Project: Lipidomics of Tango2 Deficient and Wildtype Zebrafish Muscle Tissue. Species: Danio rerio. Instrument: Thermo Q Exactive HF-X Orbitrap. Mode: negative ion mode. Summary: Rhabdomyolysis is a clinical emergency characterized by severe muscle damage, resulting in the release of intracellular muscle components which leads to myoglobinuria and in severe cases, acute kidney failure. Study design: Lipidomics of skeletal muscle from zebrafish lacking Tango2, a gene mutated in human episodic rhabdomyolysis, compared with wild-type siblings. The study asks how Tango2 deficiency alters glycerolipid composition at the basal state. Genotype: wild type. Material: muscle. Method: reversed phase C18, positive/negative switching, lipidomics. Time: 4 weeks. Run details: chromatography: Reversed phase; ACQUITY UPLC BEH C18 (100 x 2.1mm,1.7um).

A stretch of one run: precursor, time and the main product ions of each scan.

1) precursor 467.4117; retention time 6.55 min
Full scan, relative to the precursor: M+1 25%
M/Z|Height
96.959|23
144.873|4
160.842|11
300.903|5
405.410|38
406.993|5
426.991|7
449.400|33
467.412|100

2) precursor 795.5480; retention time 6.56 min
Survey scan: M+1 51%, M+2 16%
M/Z|Height
60.929|8
96.959|5
281.249|100
281.284|5
513.289|11
701.081|5
795.547|46

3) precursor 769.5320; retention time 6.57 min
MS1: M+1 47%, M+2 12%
M/Z|Height
96.959|3
215.156|34
255.233|100
513.289|9
769.533|41

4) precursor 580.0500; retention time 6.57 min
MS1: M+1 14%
M/Z|Height
110.017|1
215.214|12
336.195|1
367.037|8
491.045|1
559.038|2
560.044|2
580.050|100

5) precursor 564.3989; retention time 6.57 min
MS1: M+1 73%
M/Z|Height
90.888|58
161.047|67
288.130|72
454.341|73
479.315|73
564.402|100

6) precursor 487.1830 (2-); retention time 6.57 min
M/Z|Height
60.793|9
60.796|11
73.040|60
85.040|12
173.057|10
189.902|6
215.559|78
215.584|8
233.191|6
259.106|100
301.659|14
358.237|6
362.727|6
426.998|6
446.993|7
487.184|45

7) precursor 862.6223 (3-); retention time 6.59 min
M/Z|Height
261.096|52
277.623|57
311.639|54
493.615|54
667.835|57
702.356|100
1148.672|52

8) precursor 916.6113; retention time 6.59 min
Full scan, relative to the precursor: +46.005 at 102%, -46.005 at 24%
M/Z|Height
78.958|8
169.946|9
215.979|100
285.259|10
329.251|27
347.260|18
861.901|11

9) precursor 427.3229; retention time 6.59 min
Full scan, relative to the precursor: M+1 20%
M/Z|Height
60.992|3
79.956|3
80.964|4
97.079|2
160.841|3
162.893|3
181.839|3
218.975|5
219.000|8
305.884|3
371.295|5
381.315|6
406.962|3
427.322|100

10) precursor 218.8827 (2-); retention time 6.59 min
M/Z|Height
53.757|9
60.591|13
129.866|13
132.990|15
142.897|15
142.991|10
143.079|9
157.884|13
158.893|21
160.842|100
170.987|28
172.883|11
174.989|64
175.037|25
178.992|59
179.010|13
184.876|17
190.992|28
191.827|9
198.982|38
198.999|59
199.018|14
201.834|49
201.880|13
202.887|18
215.396|12

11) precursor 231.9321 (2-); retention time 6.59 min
M/Z|Height
60.589|8
84.938|21
85.946|6
99.925|100
100.932|33
113.941|11
114.949|6
115.920|55
116.928|50
127.870|33
128.928|7
129.935|35
139.287|6
142.943|38
143.952|46
144.923|22
147.946|11
157.930|12
159.042|9
159.860|13
168.071|9
175.941|92
181.897|11
186.934|41
187.942|67
218.636|13
218.661|16
218.924|12

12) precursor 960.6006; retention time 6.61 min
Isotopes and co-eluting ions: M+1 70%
M/Z|Height
146.920|25
283.245|50
327.235|87
365.271|100
701.683|30

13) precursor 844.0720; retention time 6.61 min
M/Z|Height
60.789|17
60.792|11
74.934|8
201.413|8
215.616|100
272.299|9
303.194|9

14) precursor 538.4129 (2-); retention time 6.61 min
M/Z|Height
55.018|4
60.930|9
82.290|3
99.008|100
257.056|3
301.703|8
519.002|3

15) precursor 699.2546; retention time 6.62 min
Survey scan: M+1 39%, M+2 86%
M/Z|Height
60.926|12
125.872|10
131.025|4
160.842|100
241.885|17
275.976|4
305.809|4
471.231|3
699.253|32

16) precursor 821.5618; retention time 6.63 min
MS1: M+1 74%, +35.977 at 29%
M/Z|Height
60.929|31
108.083|16
307.265|100
701.517|21
821.556|42

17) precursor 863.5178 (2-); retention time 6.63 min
M/Z|Height
138.562|17
144.935|16
184.184|15
215.941|65
215.968|100
367.010|18
435.020|48
503.875|16
1405.622|19

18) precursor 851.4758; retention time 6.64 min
M/Z|Height
77.026|22
78.958|36
120.087|24
152.995|51
213.016|29
218.901|99
230.139|26
241.012|77
269.250|64
275.203|49
277.219|100
301.703|30
405.247|27
783.547|44
851.463|46

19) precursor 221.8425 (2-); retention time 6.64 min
M/Z|Height
154.992|1
161.893|1
162.839|21
176.837|2
186.872|1
203.832|3
204.884|1
218.898|2
221.843|100

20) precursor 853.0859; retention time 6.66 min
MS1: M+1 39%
M/Z|Height
60.931|27
78.958|18
135.031|8
152.995|13
213.014|15
236.269|10
241.012|13
269.250|25
277.217|22
279.234|14
281.250|9
359.918|10
702.625|24
784.535|19
853.086|100

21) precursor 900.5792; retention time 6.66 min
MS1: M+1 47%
M/Z|Height
78.958|71
79.017|52
112.981|47
114.041|54
301.707|100
327.234|74
365.270|80
529.582|51

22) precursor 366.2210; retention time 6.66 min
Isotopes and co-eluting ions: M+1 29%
M/Z|Height
58.966|1
87.879|1
213.058|1
347.014|1
351.093|1
351.196|12
366.221|100

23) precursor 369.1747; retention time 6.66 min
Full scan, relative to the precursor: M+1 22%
M/Z|Height
60.930|6
84.938|9
99.925|48
100.933|19
115.920|19
116.928|100
308.994|3
325.182|5
328.989|8
339.166|4
348.994|6
357.174|8
369.175|90

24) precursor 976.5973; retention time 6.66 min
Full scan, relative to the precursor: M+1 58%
M/Z|Height
85.083|46
130.098|39
132.042|39
204.109|48
702.467|100

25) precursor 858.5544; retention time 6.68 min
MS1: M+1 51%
M/Z|Height
78.958|60
88.894|59
122.962|60
301.705|89
347.262|100
354.324|58
574.142|53

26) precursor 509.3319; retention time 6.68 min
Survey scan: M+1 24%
M/Z|Height
79.956|96
80.964|6
163.076|13
243.034|14
437.166|4
509.331|100

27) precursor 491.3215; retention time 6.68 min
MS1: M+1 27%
M/Z|Height
60.932|5
60.935|5
96.959|100
215.025|38
219.846|8
220.853|14
221.842|7
451.010|3
456.133|7
491.320|69

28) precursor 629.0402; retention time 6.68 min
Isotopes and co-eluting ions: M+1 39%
M/Z|Height
60.932|5
67.978|2
112.078|2
125.014|2
144.893|2
191.976|2
215.015|29
417.667|2
609.036|2
629.039|100

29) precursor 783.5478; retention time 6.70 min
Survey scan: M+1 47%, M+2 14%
M/Z|Height
60.931|4
96.959|3
269.249|84
513.293|8
701.970|3
783.548|100

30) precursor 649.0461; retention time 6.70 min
M/Z|Height
77.925|2
147.077|2
163.820|1
213.015|3
277.090|2
301.700|2
347.011|3
367.017|2
387.026|2
435.023|20
501.009|2
580.050|2
592.508|1
629.038|3
649.046|100

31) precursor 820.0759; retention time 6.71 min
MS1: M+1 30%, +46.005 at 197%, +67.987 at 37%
M/Z|Height
58.011|16
58.977|15
60.929|37
65.891|15
78.958|16
79.930|18
109.011|15
169.935|15
344.807|15
414.505|14
447.542|17
459.945|17
701.359|23
820.078|100

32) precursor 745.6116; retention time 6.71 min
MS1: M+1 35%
M/Z|Height
60.925|44
60.928|98
63.076|40
107.077|37
136.921|34
152.996|39
159.896|35
607.971|43
701.357|100
742.026|47

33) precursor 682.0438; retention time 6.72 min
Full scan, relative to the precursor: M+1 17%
M/Z|Height
92.995|6
143.011|19
213.015|37
218.121|8
218.146|19
453.034|100
506.074|5
575.205|4
602.610|6
650.051|9
682.047|47

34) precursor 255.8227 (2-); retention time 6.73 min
M/Z|Height
219.845|100

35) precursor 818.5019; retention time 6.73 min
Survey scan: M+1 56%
M/Z|Height
59.661|12
60.610|16
72.622|12
135.342|12
218.105|77
275.201|100
518.789|16

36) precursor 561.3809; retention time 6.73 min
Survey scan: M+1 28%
M/Z|Height
59.013|9
71.013|15
75.008|37
85.029|22
87.008|10
113.024|23
121.983|7
162.839|9
215.216|100
561.383|57

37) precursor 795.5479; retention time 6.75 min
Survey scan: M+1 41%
M/Z|Height
60.886|4
215.138|7
215.164|33
281.249|100
513.289|7
795.548|47

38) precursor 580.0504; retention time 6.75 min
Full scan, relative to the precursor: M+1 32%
M/Z|Height
60.929|1
60.932|2
163.107|1
170.020|1
367.036|9
491.044|2
511.044|1
559.040|2
560.048|2
580.051|100

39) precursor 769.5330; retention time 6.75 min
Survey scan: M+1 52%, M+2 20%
M/Z|Height
60.930|12
61.047|4
78.958|4
172.068|4
255.233|100
255.264|5
494.041|4
513.287|5
702.572|9
769.532|49

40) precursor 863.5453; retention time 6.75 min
M/Z|Height
60.926|86
60.929|44
72.897|43
213.014|100
338.120|50
465.229|49
532.240|52
703.039|86
832.109|49

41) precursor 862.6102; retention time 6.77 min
M/Z|Height
128.170|63
134.850|64
138.949|53
147.992|58
154.142|63
159.933|58
213.015|100
638.125|60

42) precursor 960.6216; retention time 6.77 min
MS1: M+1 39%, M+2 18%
M/Z|Height
218.971|28
218.995|42
279.234|100
328.829|17
346.076|16
489.842|19
502.054|23

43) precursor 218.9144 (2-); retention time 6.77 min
M/Z|Height
50.874|6
60.796|15
61.987|9
118.532|7
121.546|7
129.866|8
142.898|9
152.121|7
154.992|10
158.893|11
159.893|8
160.841|100
170.987|27
171.004|8
174.989|58
175.038|16
178.993|35
184.876|11
189.871|7
190.991|19
198.982|36
199.000|40
201.835|24
201.879|9
215.552|21
215.578|67

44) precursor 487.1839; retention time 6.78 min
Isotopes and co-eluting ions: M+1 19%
M/Z|Height
73.040|67
173.057|7
259.106|100
358.000|7
396.978|7
426.986|6
487.182|44

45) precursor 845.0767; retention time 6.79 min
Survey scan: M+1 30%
M/Z|Height
60.931|100
86.013|33
89.879|31
116.960|35
163.884|34
301.711|66
701.862|48
845.074|94

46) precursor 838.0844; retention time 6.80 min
M/Z|Height
60.930|81
74.292|35
80.202|34
110.545|33
110.590|31
150.655|38
175.274|36
283.298|34
838.075|100

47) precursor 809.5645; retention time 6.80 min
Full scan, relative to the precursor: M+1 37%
M/Z|Height
60.928|26
204.066|10
214.232|10
256.108|9
295.264|100
467.445|11
701.956|18
809.555|42

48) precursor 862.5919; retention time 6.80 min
M/Z|Height
60.929|51
60.932|90
76.014|45
213.015|100
422.306|44
702.235|78
835.548|56

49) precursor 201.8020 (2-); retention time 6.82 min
M/Z|Height
141.868|3
159.893|17
164.836|100
166.833|31
201.802|87
219.845|8

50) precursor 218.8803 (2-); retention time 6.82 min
M/Z|Height
60.751|19
70.561|9
90.985|8
127.869|9
129.420|10
129.867|15
132.990|10
135.024|9
142.897|13
154.991|14
155.030|9
157.885|12
158.893|18
160.842|100
170.987|30
172.882|9
174.990|71
175.037|17
178.992|49
179.008|9
184.875|12
190.992|21
198.983|39
198.999|40
201.834|37
201.879|11
215.907|65
215.933|18

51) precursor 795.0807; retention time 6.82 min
M/Z|Height
126.901|5
213.017|5
215.210|11
215.235|65
281.249|100
283.265|7
795.077|20
